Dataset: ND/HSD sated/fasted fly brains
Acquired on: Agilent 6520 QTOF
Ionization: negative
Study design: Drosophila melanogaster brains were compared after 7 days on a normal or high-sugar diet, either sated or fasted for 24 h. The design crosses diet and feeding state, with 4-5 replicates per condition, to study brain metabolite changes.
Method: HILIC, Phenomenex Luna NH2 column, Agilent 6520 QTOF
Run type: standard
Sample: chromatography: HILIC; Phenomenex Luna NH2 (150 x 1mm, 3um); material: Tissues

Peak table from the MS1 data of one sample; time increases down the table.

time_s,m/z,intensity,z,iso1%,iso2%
655,214.142,5.4e2,-,-,-
656,325.022,7.5e2,-,-,-
657,354.853,5.6e2,-,-,-
658,366.883,6.5e2,-,-,-
658,270.930,5.2e2,-,-,-
660,336.895,8.4e2,-,-,-
660,120.039,5.5e2,-,-,-
663,325.014,8.3e2,-,-,-
663,198.961,7.1e2,-,-,-
663,220.885,5.2e2,-,-,-
664,135.971,5.7e2,-,-,-
667,285.098,1.0e3,-,-,-
667,325.019,8.4e2,-,-,-
667,270.885,8.1e2,-,-,-
668,161.012,7.3e2,-,-,-
668,997.016,5.1e2,-,-,-
669,233.044,1.2e3,-,-,-
669,138.943,1.2e3,-,-,-
669,230.918,6.7e2,-,-,-
670,254.961,1.0e3,-,-,-
670,366.886,5.2e2,-,-,-
672,294.889,6.1e2,-,-,-
673,293.893,5.3e2,-,-,-
676,214.917,8.7e2,-,-,-
676,174.057,5.5e2,-,-,-
676,285.048,5.3e2,-,-,-
677,177.036,7.2e2,-,-,-
678,258.921,9.7e2,-,-,-
678,114.925,8.4e2,-,-,-
678,156.988,6.0e2,-,-,-
679,352.859,7.9e2,-,-,-
679,691.975,7.6e2,-,-,-
680,199.171,5.6e2,-,-,-
681,364.891,9.5e2,-,-,-
681,253.018,6.1e2,-,-,-
681,235.181,5.7e2,-,-,-
682,161.016,6.3e2,-,-,-
682,287.914,5.6e2,-,-,-
683,192.902,1.1e3,-,-,-
683,125.042,6.5e2,-,-,-
683,150.937,5.4e2,-,-,-
687,364.885,6.9e2,-,-,-
688,120.037,9.2e2,-,-,-
688,294.895,6.7e2,-,-,-
688,967.999,6.2e2,-,-,-
689,193.053,8.7e2,-,-,-
689,287.908,5.7e2,-,-,-
689,339.033,5.6e2,-,-,-
690,121.027,5.2e2,-,-,-
691,235.179,6.4e2,-,-,-
692,115.076,7.3e2,-,-,-
693,233.922,1.3e3,-,-,-
694,230.917,6.5e2,-,-,-
695,156.987,7.4e2,-,-,-
695,254.903,6.6e2,-,-,-
696,177.036,6.3e2,-,-,-
697,285.100,8.6e2,-,-,-
697,228.930,6.1e2,-,-,-
697,246.898,5.3e2,-,-,-
697,140.936,5.2e2,-,-,-
698,171.136,8.4e2,-,-,-
698,208.068,6.8e2,-,-,-
699,186.973,6.1e2,-,-,-
700,364.888,6.7e2,-,-,-
702,152.937,9.1e2,-,-,-
704,258.920,7.5e2,-,-,-
705,210.919,1.1e3,-,-,-
705,227.201,5.9e2,-,-,-
706,180.934,6.4e2,-,-,-
706,199.169,5.5e2,-,-,-
707,292.895,1.2e3,-,-,-
707,208.072,6.4e2,-,-,-
710,152.935,7.4e2,-,-,-
712,352.860,8.5e2,-,-,-
713,180.943,5.8e2,-,-,-
714,984.004,6.0e2,-,-,-
715,150.936,6.4e2,-,-,-
715,217.002,5.7e2,-,-,-
716,158.949,1.1e3,-,-,-
716,238.900,6.8e2,-,-,-
717,310.882,1.1e3,-,-,-
718,230.923,9.9e2,-,-,-
718,270.928,9.2e2,-,-,-
718,234.920,6.5e2,-,-,-
719,246.897,1.1e3,-,-,-
719,350.865,7.5e2,-,-,-
721,222.926,9.0e2,-,-,-
721,257.045,5.9e2,-,-,-
722,691.973,1.2e3,-,-,-
722,983.998,9.4e2,-,-,-
722,181.003,7.7e2,-,-,-
722,120.038,6.6e2,-,-,-
722,258.981,6.1e2,-,-,-
722,262.875,5.8e2,-,-,-
723,210.917,8.9e2,-,-,-
724,234.924,9.0e2,-,-,-
724,198.908,6.9e2,-,-,-
725,276.942,8.3e2,-,-,-
726,292.894,9.6e2,-,-,-
728,956.968,9.6e2,-,-,-
730,388.813,5.4e2,-,-,-
731,208.071,6.7e2,-,-,-
731,214.928,6.7e2,-,-,-
731,178.979,6.0e2,-,-,-
731,195.939,5.9e2,-,-,-
732,142.019,1.0e3,-,-,-
732,350.869,7.6e2,-,-,-
732,285.099,7.4e2,-,-,-
732,158.953,7.3e2,-,-,-
732,238.899,6.5e2,-,-,-
732,135.970,5.4e2,-,-,-
733,204.966,1.1e3,-,-,-
733,276.941,9.9e2,-,-,-
733,334.895,9.5e2,-,-,-
733,336.901,8.3e2,-,-,-
733,180.946,7.4e2,-,-,-
733,386.817,5.5e2,-,-,-
734,352.861,1.1e3,-,-,-
734,235.182,6.7e2,-,-,-
734,286.970,6.4e2,-,-,-
735,280.971,5.4e2,-,-,-
735,305.021,5.3e2,-,-,-
736,164.968,8.2e2,-,-,-
736,196.930,6.5e2,-,-,-
737,129.091,5.6e2,-,-,-
737,137.935,5.2e2,-,-,-
738,244.905,1.2e3,-,-,-
738,270.932,9.3e2,-,-,-
738,350.865,8.6e2,-,-,-
738,162.961,5.9e2,-,-,-
738,400.864,5.9e2,-,-,-
738,137.036,5.6e2,-,-,-
739,230.921,9.7e2,-,-,-
739,235.179,5.7e2,-,-,-
740,222.929,7.7e2,-,-,-
741,152.937,1.0e3,-,-,-
741,233.923,8.7e2,-,-,-
741,158.949,7.6e2,-,-,-
741,255.025,5.4e2,-,-,-
742,968.001,5.5e2,-,-,-
743,310.885,1.3e3,-,-,-
743,246.900,1.1e3,-,-,-
743,124.964,9.8e2,-,-,-
743,258.987,8.6e2,-,-,-
743,235.181,6.1e2,-,-,-
744,354.853,5.8e2,-,-,-
744,220.943,5.1e2,-,-,-
745,174.950,1.3e3,-,-,-
745,233.043,7.8e2,-,-,-
745,220.890,6.9e2,-,-,-
745,280.968,6.1e2,-,-,-
745,223.017,5.5e2,-,-,-
745,192.898,5.3e2,-,-,-
746,181.005,7.5e2,-,-,-
746,117.963,5.3e2,-,-,-
746,138.018,5.1e2,-,-,-
747,192.955,5.3e2,-,-,-
748,246.979,1.3e3,-,-,-
748,177.984,6.6e2,-,-,-
748,217.000,6.5e2,-,-,-
749,270.935,8.0e2,-,-,-
750,437.088,9.5e2,-,-,-
750,350.868,7.9e2,-,-,-
750,142.021,7.6e2,-,-,-
750,115.075,7.1e2,-,-,-
750,257.043,6.9e2,-,-,-
750,286.973,5.4e2,-,-,-
751,1000.925,1.1e3,-,-,-
751,180.943,7.1e2,-,-,-
752,217.005,5.7e2,-,-,-
752,257.047,5.2e2,-,-,-
753,214.928,1.0e3,-,-,-
754,283.262,9.6e2,-,-,-
754,285.098,8.2e2,-,-,-
754,258.984,5.3e2,-,-,-
755,128.034,8.1e2,-,-,-
755,220.888,7.3e2,-,-,-
756,234.922,6.9e2,-,-,-
756,196.931,6.9e2,-,-,-
757,336.897,7.4e2,-,-,-
760,246.897,8.9e2,-,-,-
761,216.924,6.9e2,-,-,-
762,1002.930,7.8e2,-,-,-
762,350.862,7.0e2,-,-,-
763,310.881,1.1e3,-,-,-
764,143.107,1.1e3,-,-,-
764,285.099,8.0e2,-,-,-
764,214.923,8.0e2,-,-,-
764,247.048,7.2e2,-,-,-
764,233.921,7.0e2,-,-,-
764,276.938,6.8e2,-,-,-
765,258.979,5.2e2,-,-,-
766,164.966,7.4e2,-,-,-
767,156.985,1.1e3,-,-,-
767,336.903,8.7e2,-,-,-
767,181.002,6.8e2,-,-,-
768,258.920,8.7e2,-,-,-
768,140.938,8.5e2,-,-,-
769,196.900,6.3e2,-,-,-
769,984.005,5.6e2,-,-,-
770,198.910,5.1e2,-,-,-
774,174.058,6.0e2,-,-,-
775,230.918,7.2e2,-,-,-
775,158.952,5.5e2,-,-,-
776,691.973,9.7e2,-,-,-
776,120.037,8.9e2,-,-,-
776,310.889,8.9e2,-,-,-
776,124.965,6.2e2,-,-,-
776,199.170,5.4e2,-,-,-
777,210.916,8.4e2,-,-,-
777,233.042,7.8e2,-,-,-
777,193.054,7.1e2,-,-,-
777,350.864,5.4e2,-,-,-
779,115.077,6.2e2,-,-,-
780,234.921,9.6e2,-,-,-
781,255.233,1.1e3,-,-,-
781,310.895,9.8e2,-,-,-
781,294.903,9.2e2,-,-,-
781,192.903,8.3e2,-,-,-
781,238.901,7.5e2,-,-,-
781,270.932,5.1e2,-,-,-
782,983.999,5.2e2,-,-,-
783,216.922,7.9e2,-,-,-
783,247.043,7.7e2,-,-,-
783,181.008,6.4e2,-,-,-
785,156.988,9.2e2,-,-,-
785,192.953,6.3e2,-,-,-
786,210.916,1.2e3,-,-,-
786,294.896,1.0e3,-,-,-
786,192.956,7.8e2,-,-,-
787,270.932,6.8e2,-,-,-
788,234.924,1.0e3,-,-,-
788,156.983,7.7e2,-,-,-
790,276.940,7.6e2,-,-,-
790,247.049,6.7e2,-,-,-
791,254.903,9.5e2,-,-,-
791,208.069,8.2e2,-,-,-
791,163.025,5.1e2,-,-,-
794,210.919,1.2e3,-,-,-
794,294.900,6.7e2,-,-,-
794,230.918,6.4e2,-,-,-
796,163.023,6.0e2,-,-,-
797,220.886,7.1e2,-,-,-
797,247.043,7.0e2,-,-,-
798,208.932,8.7e2,-,-,-
799,233.044,8.2e2,-,-,-
799,120.038,5.3e2,-,-,-
801,217.002,7.7e2,-,-,-
801,129.091,5.7e2,-,-,-
802,352.867,7.6e2,-,-,-
803,214.923,8.4e2,-,-,-
805,193.052,7.5e2,-,-,-
808,192.070,5.6e2,-,-,-
809,370.867,5.4e2,-,-,-
809,196.932,5.2e2,-,-,-
810,192.953,6.0e2,-,-,-
811,352.859,9.2e2,-,-,-
811,270.928,7.9e2,-,-,-
811,314.921,6.2e2,-,-,-
813,174.058,5.5e2,-,-,-
814,143.106,9.8e2,-,-,-
815,233.046,6.8e2,-,-,-
815,227.202,5.5e2,-,-,-
816,150.935,7.8e2,-,-,-
816,235.180,7.6e2,-,-,-
817,156.988,1.1e3,-,-,-
817,253.019,6.4e2,-,-,-
817,249.031,5.8e2,-,-,-
817,238.900,5.7e2,-,-,-
817,193.050,5.5e2,-,-,-
818,247.047,9.0e2,-,-,-
821,233.042,7.5e2,-,-,-
821,364.890,7.1e2,-,-,-
821,294.888,7.0e2,-,-,-
823,134.971,1.2e3,-,-,-
823,274.878,5.4e2,-,-,-
823,354.860,5.4e2,-,-,-
824,186.975,6.0e2,-,-,-
824,285.099,5.6e2,-,-,-
825,214.919,9.1e2,-,-,-
826,188.938,1.2e3,-,-,-
826,287.909,5.7e2,-,-,-
827,270.885,1.1e3,-,-,-
827,325.015,7.7e2,-,-,-
827,227.199,5.4e2,-,-,-
828,248.871,5.8e2,-,-,-
829,176.926,8.4e2,-,-,-
829,198.960,7.2e2,-,-,-
829,177.037,7.1e2,-,-,-
830,188.933,8.9e2,-,-,-
830,193.054,6.0e2,-,-,-
830,294.891,5.1e2,-,-,-
831,199.168,6.1e2,-,-,-
831,325.019,5.5e2,-,-,-
831,190.899,5.4e2,-,-,-
832,283.262,7.9e2,-,-,-
833,983.997,5.7e2,-,-,-
834,121.029,8.1e2,-,-,-
834,254.899,7.6e2,-,-,-
834,370.867,6.0e2,-,-,-
835,247.042,1.2e3,-,-,-
835,1030.013,9.2e2,-,-,-
836,230.914,7.3e2,-,-,-
836,150.939,6.2e2,-,-,-
836,140.935,5.5e2,-,-,-
837,293.890,7.2e2,-,-,-
838,270.932,9.8e2,-,-,-
838,274.883,7.8e2,-,-,-
838,120.037,6.5e2,-,-,-
839,152.935,6.4e2,-,-,-
840,233.043,7.8e2,-,-,-
842,285.096,5.7e2,-,-,-
843,192.953,9.9e2,-,-,-
843,366.880,6.8e2,-,-,-
843,354.855,5.5e2,-,-,-
845,352.857,1.0e3,-,-,-
845,208.067,6.8e2,-,-,-
846,176.045,1.2e3,-,-,-
846,214.924,1.0e3,-,-,-
847,270.929,1.2e3,-,-,-
847,193.052,5.6e2,-,-,-
848,294.894,6.8e2,-,-,-
848,335.900,5.5e2,-,-,-
849,285.099,6.9e2,-,-,-
849,188.937,6.3e2,-,-,-
849,236.863,5.1e2,-,-,-
850,176.930,1.0e3,-,-,-
850,198.962,5.8e2,-,-,-
851,283.263,1.0e3,-,-,-
851,249.028,6.8e2,-,-,-
851,140.941,5.4e2,-,-,-
852,171.136,7.5e2,-,-,-
852,352.862,6.4e2,-,-,-
853,208.069,7.7e2,-,-,-
853,186.973,5.9e2,-,-,-
853,193.055,5.3e2,-,-,-
856,199.168,6.3e2,-,-,-
856,173.074,5.6e2,-,-,-
856,140.937,5.3e2,-,-,-
857,121.030,1.0e3,-,-,-
857,188.934,5.7e2,-,-,-
859,274.878,8.3e2,-,-,-
861,177.038,6.4e2,-,-,-
862,176.043,8.9e2,-,-,-
862,285.101,6.4e2,-,-,-
863,199.173,5.7e2,-,-,-
863,230.912,5.4e2,-,-,-
864,217.003,9.8e2,-,-,-
864,325.015,5.9e2,-,-,-
864,190.898,5.7e2,-,-,-
865,137.936,9.1e2,-,-,-
866,220.887,1.0e3,-,-,-
866,198.959,7.3e2,-,-,-
866,253.018,7.3e2,-,-,-
866,165.020,5.5e2,-,-,-
867,270.929,1.3e3,-,-,-
867,156.987,1.2e3,-,-,-
867,204.912,1.0e3,-,-,-
867,192.067,6.0e2,-,-,-
868,196.903,7.7e2,-,-,-
868,193.050,7.2e2,-,-,-
868,339.035,5.3e2,-,-,-
869,337.895,5.6e2,-,-,-
869,193.054,5.6e2,-,-,-
870,366.887,6.1e2,-,-,-
871,176.927,1.0e3,-,-,-
871,173.077,7.2e2,-,-,-
871,227.201,6.0e2,-,-,-
872,325.017,8.0e2,-,-,-
872,257.923,6.9e2,-,-,-
872,152.934,6.3e2,-,-,-
873,330.901,9.2e2,-,-,-
873,150.939,8.9e2,-,-,-
873,233.042,8.1e2,-,-,-
873,115.076,7.4e2,-,-,-
873,140.937,6.8e2,-,-,-
873,155.060,6.0e2,-,-,-
873,308.837,5.9e2,-,-,-
874,248.870,7.5e2,-,-,-
874,274.884,7.1e2,-,-,-
875,176.045,1.1e3,-,-,-
875,176.932,6.3e2,-,-,-
877,294.887,9.6e2,-,-,-
877,174.059,7.1e2,-,-,-
877,272.880,5.7e2,-,-,-
877,285.047,5.3e2,-,-,-
877,134.934,5.2e2,-,-,-
878,354.855,5.1e2,-,-,-
879,115.075,7.5e2,-,-,-
880,396.864,5.9e2,-,-,-
881,248.868,8.1e2,-,-,-
881,706.994,5.2e2,-,-,-
882,442.864,5.5e2,-,-,-
883,198.958,5.8e2,-,-,-
887,235.181,8.8e2,-,-,-
888,274.879,9.2e2,-,-,-
888,330.898,7.6e2,-,-,-
889,270.929,1.2e3,-,-,-
889,337.894,8.1e2,-,-,-
893,143.108,1.1e3,-,-,-
